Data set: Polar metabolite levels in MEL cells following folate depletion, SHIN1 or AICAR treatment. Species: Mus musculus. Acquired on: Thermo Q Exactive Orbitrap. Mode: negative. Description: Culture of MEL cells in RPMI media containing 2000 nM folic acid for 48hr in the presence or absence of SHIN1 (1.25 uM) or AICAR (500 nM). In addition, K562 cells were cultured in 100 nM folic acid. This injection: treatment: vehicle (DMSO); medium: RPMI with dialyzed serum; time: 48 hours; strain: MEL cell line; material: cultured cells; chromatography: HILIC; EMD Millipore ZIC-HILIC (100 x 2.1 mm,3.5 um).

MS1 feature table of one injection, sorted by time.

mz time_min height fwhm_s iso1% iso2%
135.971 13.20 8.0e4 210 - -
351.038 13.23 1.4e5 4 - -
279.053 13.23 1.0e5 7 - -
376.052 13.23 8.0e4 13 - -
453.066 13.25 7.8e5 12 15 4
231.014 13.25 7.0e5 15 7 -
226.029 13.25 5.6e5 12 - -
321.046 13.25 2.0e5 12 11 -
316.981 13.25 1.2e5 28 - -
336.898 13.25 7.6e4 233 25 26
157.014 13.25 7.5e4 32 - -
286.020 13.25 5.8e4 21 - -
159.030 13.28 3.1e5 12 7 -
163.025 13.28 2.6e5 12 - -
271.009 13.28 1.7e5 22 - -
332.062 13.28 1.0e5 13 - -
239.003 13.28 1.0e5 91 - -
235.009 13.28 8.9e4 12 - -
475.048 13.28 8.1e4 12 - -
226.531 13.28 7.3e4 12 - -
289.020 13.33 1.6e5 21 - -
343.042 13.35 5.2e5 15 13 4
275.004 13.35 2.8e5 15 9 -
337.041 13.35 1.7e5 22 13 -
132.030 13.35 8.5e4 16 - -
204.015 13.35 8.3e4 18 - -
273.025 13.38 4.4e5 18 12 -
272.883 13.38 2.3e5 19 - -
271.057 13.38 1.1e5 15 - -
334.991 13.38 7.8e4 42 - -
341.026 13.38 7.7e4 13 - -
228.931 13.38 6.2e4 77 - -
186.004 13.40 5.5e5 6 6 -
114.019 13.40 2.5e5 7 - -
96.977 13.40 1.4e5 50 - -
155.994 13.40 6.3e4 65 - -
161.009 13.43 8.8e5 33 - -
332.026 13.43 2.9e5 43 13 -
204.999 13.43 1.7e5 16 - -
316.031 13.43 7.2e4 33 - -
145.098 13.43 6.0e4 15 - -
153.112 13.45 3.3e5 19 - -
124.988 13.45 1.2e5 49 - -
162.960 13.50 6.9e4 82 - -
288.949 13.53 9.2e4 40 - -
394.063 13.55 1.2e5 16 15 -
350.036 13.57 2.4e5 13 16 -
313.031 13.57 1.7e5 16 12 7
287.004 13.57 1.5e5 24 - -
481.088 13.57 1.4e5 13 21 -
189.999 13.60 6.0e4 13 - -
117.019 13.62 3.3e5 105 6 -
115.999 13.62 2.1e5 13 - -
292.977 13.62 1.6e5 10 - -
370.955 13.62 9.6e4 12 - -
72.993 13.62 8.7e4 18 - -
115.003 13.65 8.4e5 15 4 -
142.998 13.65 6.1e5 30 5 -
145.014 13.65 5.6e5 46 6 -
331.042 13.65 9.6e4 13 - -
160.025 13.65 7.6e4 21 - -
305.015 13.67 6.1e4 19 - -
431.047 13.70 1.4e5 12 18 -
244.993 13.70 9.6e4 16 - -
140.983 13.72 2.0e5 13 - -
308.995 13.80 6.2e4 79 - -
128.035 13.85 5.7e5 12 - -
173.957 13.85 1.8e5 208 - -
314.015 13.85 9.8e4 46 15 -
164.056 13.87 1.8e5 34 - -
235.078 13.87 1.7e5 26 - -
251.015 13.87 1.4e5 22 - -
178.059 13.87 1.4e5 24 - -
229.035 13.87 1.3e5 43 - -
127.999 13.87 1.1e5 31 - -
301.050 13.87 7.9e4 26 18 -
369.198 13.89 3.5e5 15 12 -
237.124 13.89 1.8e5 338 - -
156.078 13.89 1.5e5 19 - -
202.035 13.89 8.7e4 25 - -
229.061 13.89 8.5e4 22 - -
347.216 13.92 1.2e5 15 13 -
391.180 13.92 6.5e4 21 - -
213.084 13.92 5.9e4 21 - -
195.086 13.94 5.4e5 24 - -
174.954 13.94 1.3e5 214 - -
379.206 13.94 1.2e5 16 - -
182.109 13.94 8.9e4 19 - -
205.094 13.97 1.2e5 22 - -
128.035 13.99 5.4e5 21 - -
154.947 13.99 4.2e5 217 - -
232.924 13.99 3.1e5 228 - -
293.175 13.99 2.0e5 380 20 -
138.093 13.99 1.9e5 21 - -
289.020 13.99 1.5e5 15 13 -
479.072 13.99 1.3e5 13 19 -
174.102 13.99 1.2e5 19 - -
174.012 13.99 1.1e5 65 - -
509.082 13.99 7.5e4 13 - -
408.042 14.02 7.0e4 15 - -
317.015 14.04 4.6e5 19 14 -
170.993 14.07 3.4e5 18 7 -
154.998 14.09 2.0e5 170 7 -
235.953 14.09 1.9e5 212 - -
301.020 14.09 1.5e5 28 13 -
314.999 14.12 1.3e5 21 12 -
315.047 14.19 1.7e5 15 13 -
329.015 14.19 1.4e5 44 - -
272.041 14.19 1.2e5 18 - -
270.025 14.19 8.9e4 18 - -
273.025 14.21 2.4e5 19 11 -
259.009 14.24 1.6e5 19 12 -
336.057 14.26 9.8e4 16 13 -
347.026 14.36 3.4e5 16 18 4
99.009 14.36 2.8e5 55 - -
255.014 14.36 6.6e4 52 - -
128.035 14.39 4.5e5 13 - -
227.019 14.44 8.8e4 42 - -
100.986 14.46 3.4e5 9 - -
319.031 14.51 2.6e5 13 12 -
271.009 14.56 4.9e5 21 12 -
89.024 14.56 3.5e5 90 - -
96.977 14.66 1.2e5 7 - -
192.911 14.66 6.2e4 66 - -
128.035 14.69 4.4e5 33 - -
345.010 14.69 1.8e5 42 13 -
333.010 14.69 1.1e5 22 12 -
276.931 14.71 6.9e4 260 - -
207.014 14.71 6.5e4 18 - -
116.928 14.89 4.1e5 72 - -
272.883 14.89 3.8e5 69 - -
195.906 14.89 1.7e5 69 9 -
350.860 14.89 9.8e4 57 - -
273.883 14.89 8.8e4 60 - -
112.937 14.89 6.9e4 16 - -
95.980 14.91 1.9e5 24 - -
298.913 14.94 6.8e4 183 - -
392.047 14.99 7.4e4 15 - -
211.025 15.11 1.3e5 52 - -
90.971 15.14 2.5e5 19 - -
95.980 15.14 1.9e5 45 - -
96.977 15.14 1.4e5 43 - -
209.009 15.31 9.2e4 109 - -
94.993 15.34 2.4e5 9 - -
238.892 15.38 1.1e5 21 - -
186.004 15.41 2.5e5 6 - -
114.019 15.41 1.6e5 10 - -
99.009 15.43 2.4e5 24 - -
328.925 15.46 1.4e5 196 - -
306.010 15.46 8.9e4 12 - -
128.035 15.48 4.2e5 16 - -
406.902 15.48 1.5e5 170 21 -
170.997 15.48 5.9e4 154 - -
318.858 15.53 1.3e5 15 - -
128.035 15.56 3.6e5 12 - -
99.009 15.58 2.2e5 43 - -
116.983 15.58 1.5e5 19 - -
94.993 15.61 2.7e5 12 - -
96.977 15.61 1.2e5 25 - -
76.970 15.63 2.5e5 242 - -
90.971 15.71 2.5e5 133 - -
89.024 15.81 2.9e5 39 - -
310.902 15.81 6.5e4 212 - -
94.993 15.88 3.0e5 12 - -
115.003 15.88 6.4e4 45 - -
136.033 15.93 7.5e4 108 - -
96.977 16.01 1.2e5 9 - -
94.993 16.06 3.1e5 12 - -
241.035 16.16 4.0e5 63 - -
95.980 16.18 1.8e5 9 - -
283.009 16.18 7.5e4 31 17 -
96.977 16.21 1.2e5 12 - -
239.019 16.23 4.6e5 63 12 2
95.980 16.31 1.8e5 9 - -
145.014 16.33 1.0e5 94 - -
94.993 16.36 3.2e5 16 - -
96.977 16.41 1.1e5 16 - -
89.024 16.46 2.9e5 47 - -
313.931 16.51 2.1e5 214 - -
250.947 16.56 1.3e5 199 - -
154.960 16.56 7.8e4 207 - -
128.035 16.73 3.3e5 15 - -
94.993 16.76 3.3e5 7 - -
314.886 16.78 8.0e4 187 - -
116.928 16.91 5.0e5 6 - -
94.993 16.91 3.5e5 11 - -
195.906 16.91 1.9e5 6 - -
273.882 16.91 6.1e4 6 - -
192.911 16.91 5.8e4 6 - -
100.985 17.11 5.5e5 72 - -
96.977 17.13 1.1e5 6 - -
172.970 17.21 1.5e5 226 - -
122.967 17.21 1.4e5 144 - -
94.993 17.26 3.9e5 24 - -
354.879 17.26 5.8e4 96 - -
254.919 17.28 7.2e4 139 - -
122.967 17.31 1.9e5 6 - -
94.993 17.43 4.2e5 26 - -
146.966 17.43 3.0e5 18 - -
96.977 17.48 1.2e5 73 - -
